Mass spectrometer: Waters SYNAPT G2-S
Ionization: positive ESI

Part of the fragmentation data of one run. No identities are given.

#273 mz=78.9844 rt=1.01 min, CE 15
m/z: 71.399
Relative: 100

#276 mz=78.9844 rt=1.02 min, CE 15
m/z: 60.164
Relative: 100

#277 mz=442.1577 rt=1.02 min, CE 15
m/z: 131.031; 135.005; 159.044; 160.041; 177.056; 184.958; 204.117; 215.004; 219.008; 228.921; 317.011; 334.240; 335.020; 426.111
Relative: 28; 13; 100; 23; 15; 25; 13; 17; 14; 17; 31; 13; 22; 13

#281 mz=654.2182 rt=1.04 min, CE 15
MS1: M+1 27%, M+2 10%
m/z: 52.964; 60.091; 86.075; 114.924; 159.045; 160.878; 171.931; 177.052; 234.042; 296.279; 459.725; 502.985; 623.505; 647.498
Relative: 23; 31; 19; 19; 100; 30; 21; 52; 27; 19; 21; 20; 23; 20

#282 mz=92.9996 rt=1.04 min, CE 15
m/z: 59.441; 65.872; 76.093
Relative: 54; 90; 100

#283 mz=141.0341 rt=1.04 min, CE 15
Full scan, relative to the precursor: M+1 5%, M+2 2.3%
m/z: 96.081; 104.731; 132.321
Relative: 100; 31; 50

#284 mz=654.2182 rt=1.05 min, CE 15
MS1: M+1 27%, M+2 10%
m/z: 131.015; 142.036; 159.039; 159.045; 160.049; 177.052; 179.046; 255.224; 363.170; 428.390; 578.340; 597.072; 631.599; 646.287
Relative: 60; 24; 25; 100; 67; 38; 35; 32; 30; 30; 28; 47; 30; 31

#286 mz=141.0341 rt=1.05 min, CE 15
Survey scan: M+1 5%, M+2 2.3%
m/z: 56.780; 110.972
Relative: 100; 33

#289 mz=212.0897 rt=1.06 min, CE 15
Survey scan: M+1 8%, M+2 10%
m/z: 51.010; 57.033; 62.999; 74.059; 78.986; 83.025; 114.886; 115.018; 123.150; 126.099; 131.862; 151.079; 194.116; 207.157
Relative: 100; 64; 70; 69; 64; 65; 65; 58; 83; 66; 68; 95; 60; 88

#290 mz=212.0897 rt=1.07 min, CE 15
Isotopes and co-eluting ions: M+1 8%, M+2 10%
m/z: 78.986; 97.077; 122.953; 123.088; 125.102; 126.101; 133.074; 138.947; 138.951; 156.869; 156.956; 166.060; 168.078; 178.001
Relative: 69; 26; 100; 19; 23; 73; 31; 22; 43; 23; 37; 20; 22; 22

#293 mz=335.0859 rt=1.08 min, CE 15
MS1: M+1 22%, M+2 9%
m/z: 122.954; 138.949; 139.950; 156.958; 159.044; 162.983; 164.964; 176.963; 182.987; 190.980; 200.999; 202.977; 219.008; 261.052
Relative: 48; 100; 25; 46; 40; 30; 54; 16; 15; 40; 24; 16; 61; 67

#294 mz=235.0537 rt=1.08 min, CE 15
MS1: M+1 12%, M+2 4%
m/z: 78.984; 100.076; 106.961; 122.953; 138.947; 165.126; 166.940; 186.991; 194.970; 200.997; 214.046; 218.052; 225.006; 235.050
Relative: 26; 11; 13; 19; 71; 25; 18; 22; 13; 21; 13; 24; 13; 100
